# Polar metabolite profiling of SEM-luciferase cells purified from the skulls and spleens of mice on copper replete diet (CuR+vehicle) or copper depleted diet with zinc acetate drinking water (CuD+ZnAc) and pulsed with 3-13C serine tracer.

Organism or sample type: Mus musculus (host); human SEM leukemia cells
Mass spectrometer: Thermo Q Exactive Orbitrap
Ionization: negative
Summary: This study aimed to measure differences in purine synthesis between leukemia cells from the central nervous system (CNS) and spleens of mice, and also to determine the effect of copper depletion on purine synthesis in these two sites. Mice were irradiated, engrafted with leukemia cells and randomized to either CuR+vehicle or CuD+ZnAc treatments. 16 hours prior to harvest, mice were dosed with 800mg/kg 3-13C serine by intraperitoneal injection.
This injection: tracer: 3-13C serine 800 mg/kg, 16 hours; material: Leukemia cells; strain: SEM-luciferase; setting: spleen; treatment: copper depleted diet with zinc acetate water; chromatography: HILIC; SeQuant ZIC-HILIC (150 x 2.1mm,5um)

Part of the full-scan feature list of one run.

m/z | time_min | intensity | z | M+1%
150.056 | 13.05 | 8.1e4 | - | -
142.999 | 13.07 | 2.4e6 | 1 | 6
215.998 | 13.07 | 3.2e5 | - | -
175.033 | 13.07 | 2.5e5 | - | -
140.983 | 13.07 | 1.9e5 | - | -
203.057 | 13.07 | 1.7e5 | - | -
189.077 | 13.07 | 1.1e5 | - | -
297.244 | 13.07 | 1.0e5 | - | -
318.048 | 13.07 | 7.1e4 | - | -
100.004 | 13.09 | 1.9e5 | - | -
210.987 | 13.09 | 1.4e5 | - | -
154.004 | 13.09 | 1.4e5 | - | -
102.028 | 13.09 | 9.7e4 | - | -
124.988 | 13.11 | 8.2e5 | - | -
125.900 | 13.11 | 2.9e5 | - | -
153.990 | 13.11 | 1.4e5 | - | -
199.062 | 13.11 | 1.2e5 | - | -
265.057 | 13.11 | 1.1e5 | - | -
135.051 | 13.11 | 1.0e5 | - | -
295.068 | 13.11 | 9.8e4 | - | -
243.180 | 13.11 | 9.0e4 | - | -
87.045 | 13.11 | 8.8e4 | - | -
407.029 | 13.11 | 8.8e4 | - | -
415.053 | 13.11 | 8.7e4 | - | -
231.088 | 13.11 | 7.6e4 | - | -
226.997 | 13.13 | 5.0e5 | - | -
197.979 | 13.13 | 3.2e5 | - | -
299.881 | 13.13 | 1.8e5 | - | -
317.053 | 13.13 | 9.4e4 | - | -
91.040 | 13.13 | 8.7e4 | - | -
112.988 | 13.15 | 8.5e5 | - | -
208.986 | 13.15 | 1.9e5 | - | -
165.031 | 13.15 | 8.1e4 | - | -
146.018 | 13.17 | 1.6e5 | - | -
139.999 | 13.17 | 1.1e5 | - | -
193.992 | 13.17 | 6.5e4 | - | -
235.122 | 13.19 | 1.0e5 | - | -
118.023 | 13.19 | 9.5e4 | - | -
178.015 | 13.19 | 8.8e4 | - | -
157.062 | 13.19 | 6.6e4 | - | -
297.884 | 13.21 | 6.2e5 | - | -
361.043 | 13.21 | 3.2e5 | - | -
229.987 | 13.21 | 1.2e5 | - | -
223.025 | 13.21 | 1.0e5 | - | -
114.936 | 13.21 | 9.2e4 | - | -
162.894 | 13.21 | 9.0e4 | - | -
227.093 | 13.21 | 8.9e4 | - | -
276.017 | 13.21 | 6.5e4 | - | -
295.886 | 13.23 | 9.1e5 | - | -
365.038 | 13.23 | 1.9e5 | - | -
157.051 | 13.23 | 1.3e5 | - | -
192.031 | 13.23 | 1.0e5 | - | -
215.093 | 13.23 | 1.0e5 | - | -
103.999 | 13.23 | 8.5e4 | - | -
182.995 | 13.23 | 7.9e4 | - | -
127.077 | 13.23 | 6.9e4 | - | -
271.229 | 13.23 | 6.8e4 | - | -
186.114 | 13.23 | 6.7e4 | - | -
292.978 | 13.25 | 1.4e5 | - | -
233.031 | 13.25 | 1.2e5 | - | -
160.026 | 13.25 | 1.2e5 | - | -
338.046 | 13.25 | 1.1e5 | - | -
164.989 | 13.25 | 1.0e5 | - | -
197.959 | 13.25 | 8.6e4 | - | -
128.983 | 13.25 | 7.4e4 | - | -
169.051 | 13.25 | 6.7e4 | - | -
166.023 | 13.27 | 1.1e5 | - | -
228.015 | 13.27 | 8.5e4 | - | -
285.208 | 13.27 | 8.3e4 | - | -
139.040 | 13.27 | 7.6e4 | - | -
398.019 | 13.27 | 7.2e4 | - | -
89.025 | 13.29 | 1.4e6 | - | -
390.983 | 13.29 | 1.6e5 | - | -
233.945 | 13.29 | 9.6e4 | - | -
343.032 | 13.29 | 8.5e4 | - | -
307.032 | 13.29 | 7.0e4 | - | -
117.020 | 13.31 | 1.8e6 | - | -
370.957 | 13.31 | 1.5e5 | - | -
373.023 | 13.31 | 1.3e5 | - | -
174.955 | 13.31 | 9.6e4 | - | -
155.072 | 13.31 | 9.3e4 | - | -
111.009 | 13.33 | 2.3e6 | - | -
322.005 | 13.33 | 1.1e5 | - | -
151.982 | 13.33 | 8.8e4 | - | -
197.046 | 13.33 | 7.0e4 | - | -
175.033 | 13.35 | 2.2e5 | - | -
196.026 | 13.35 | 1.1e5 | - | -
222.041 | 13.35 | 8.2e4 | - | -
183.007 | 13.35 | 7.8e4 | - | -
175.018 | 13.37 | 2.2e5 | - | -
272.985 | 13.37 | 9.8e4 | - | -
193.015 | 13.37 | 9.1e4 | - | -
296.889 | 13.37 | 7.3e4 | - | -
231.948 | 13.39 | 2.5e5 | - | -
144.976 | 13.39 | 1.1e5 | - | -
130.999 | 13.39 | 9.6e4 | - | -
162.020 | 13.39 | 9.5e4 | - | -
109.030 | 13.39 | 8.8e4 | - | -
209.977 | 13.39 | 8.6e4 | - | -
129.008 | 13.39 | 6.7e4 | - | -
